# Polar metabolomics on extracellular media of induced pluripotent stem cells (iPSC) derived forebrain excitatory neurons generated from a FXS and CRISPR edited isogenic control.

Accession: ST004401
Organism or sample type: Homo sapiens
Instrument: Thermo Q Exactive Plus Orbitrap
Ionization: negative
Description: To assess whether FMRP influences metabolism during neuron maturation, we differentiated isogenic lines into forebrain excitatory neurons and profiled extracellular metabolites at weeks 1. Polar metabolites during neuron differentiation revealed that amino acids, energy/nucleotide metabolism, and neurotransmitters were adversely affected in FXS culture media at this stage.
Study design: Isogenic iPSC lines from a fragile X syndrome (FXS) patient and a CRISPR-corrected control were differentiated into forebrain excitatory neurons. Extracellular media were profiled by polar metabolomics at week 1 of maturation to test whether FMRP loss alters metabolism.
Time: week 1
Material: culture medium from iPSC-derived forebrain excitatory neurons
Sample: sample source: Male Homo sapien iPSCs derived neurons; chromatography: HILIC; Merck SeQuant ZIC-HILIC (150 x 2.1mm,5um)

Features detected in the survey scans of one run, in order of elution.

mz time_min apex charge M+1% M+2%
243.100 10.17 9.0e4 - - -
230.105 10.17 8.7e4 - - -
241.084 10.17 8.4e4 1 5 -
182.046 10.17 8.3e4 - - -
185.046 10.17 8.2e4 - - -
255.101 10.17 7.6e4 1 5 -
176.057 10.17 7.6e4 - - -
226.073 10.17 7.6e4 - - -
239.105 10.17 7.4e4 - - -
240.089 10.17 7.2e4 - - -
224.094 10.17 6.8e4 - - -
143.035 10.17 6.8e4 - - -
149.035 10.17 6.7e4 - - -
177.041 10.17 6.7e4 - - -
232.084 10.17 6.6e4 - - -
242.105 10.17 6.1e4 - - -
223.073 10.17 6.1e4 - - -
190.062 10.17 5.9e4 - - -
252.101 10.17 5.9e4 - - -
174.041 10.17 5.5e4 - - -
201.089 10.17 5.5e4 - - -
217.073 10.17 5.4e4 - - -
197.057 10.17 5.0e4 - - -
227.105 10.17 4.9e4 - - -
153.030 10.17 4.7e4 - - -
147.055 10.17 4.7e4 - - -
222.078 10.17 4.6e4 - - -
220.084 10.17 4.5e4 - - -
244.084 10.17 4.2e4 - - -
187.098 10.17 4.2e4 - - -
192.077 10.17 4.2e4 - - -
186.067 10.17 4.2e4 - - -
141.066 10.17 4.2e4 - - -
160.070 10.17 4.2e4 - - -
106.980 10.17 4.2e4 - - -
141.020 10.17 4.1e4 - - -
278.116 10.17 4.1e4 - - -
268.096 10.17 4.1e4 - - -
122.071 10.17 4.1e4 - - -
84.019 10.17 4.0e4 - - -
149.082 10.17 3.9e4 - - -
156.066 10.17 3.9e4 - - -
214.109 10.17 3.9e4 - - -
234.099 10.17 3.7e4 - - -
238.085 10.17 3.6e4 - - -
163.050 10.17 3.6e4 - - -
235.074 10.17 3.5e4 - - -
294.111 10.17 3.5e4 - - -
100.003 10.17 3.5e4 - - -
176.065 10.17 3.4e4 - - -
215.057 10.17 3.3e4 - - -
188.046 10.17 3.2e4 - - -
148.070 10.17 3.2e4 - - -
245.115 10.17 3.1e4 - - -
111.019 10.19 2.5e5 - - -
307.151 10.19 2.0e5 1 15 -
251.097 10.19 1.6e5 - - -
187.108 10.19 7.2e4 - - -
196.935 10.19 5.8e4 - - -
149.054 10.19 4.7e4 - - -
110.071 10.19 4.7e4 - - -
215.093 10.19 4.4e4 - - -
195.067 10.19 4.0e4 - - -
137.054 10.21 3.6e4 - - -
207.088 10.21 3.6e4 - - -
282.112 10.24 1.3e5 - - -
233.087 10.24 1.1e5 1 13 17
222.915 10.24 6.8e4 - - -
217.109 10.24 3.3e4 - - -
206.046 10.24 3.2e4 - - -
239.040 10.29 5.5e4 - - -
80.010 10.29 3.6e4 - - -
74.992 10.33 1.5e5 - - -
425.081 10.33 1.1e5 1 14 7
199.133 10.33 3.3e4 - - -
156.942 10.36 1.3e5 - - -
91.039 10.36 3.3e4 - - -
124.050 10.38 2.7e5 - - -
82.040 10.38 2.6e5 - - -
108.055 10.38 1.3e5 - - -
166.061 10.38 1.3e5 - - -
123.019 10.38 1.3e5 - - -
164.046 10.38 1.3e5 - - -
135.030 10.38 1.3e5 - - -
94.003 10.38 1.2e5 - - -
134.071 10.38 1.1e5 - - -
174.078 10.38 1.1e5 - - -
191.093 10.38 8.8e4 - - -
165.077 10.38 8.7e4 - - -
140.045 10.38 7.8e4 - - -
229.084 10.38 6.7e4 - - -
104.024 10.38 6.1e4 - - -
79.029 10.38 5.4e4 - - -
218.104 10.38 5.3e4 - - -
178.073 10.38 4.8e4 - - -
112.050 10.38 4.5e4 - - -
246.100 10.38 4.4e4 - - -
119.035 10.38 4.4e4 - - -
131.043 10.38 3.9e4 - - -
149.082 10.38 3.8e4 - - -
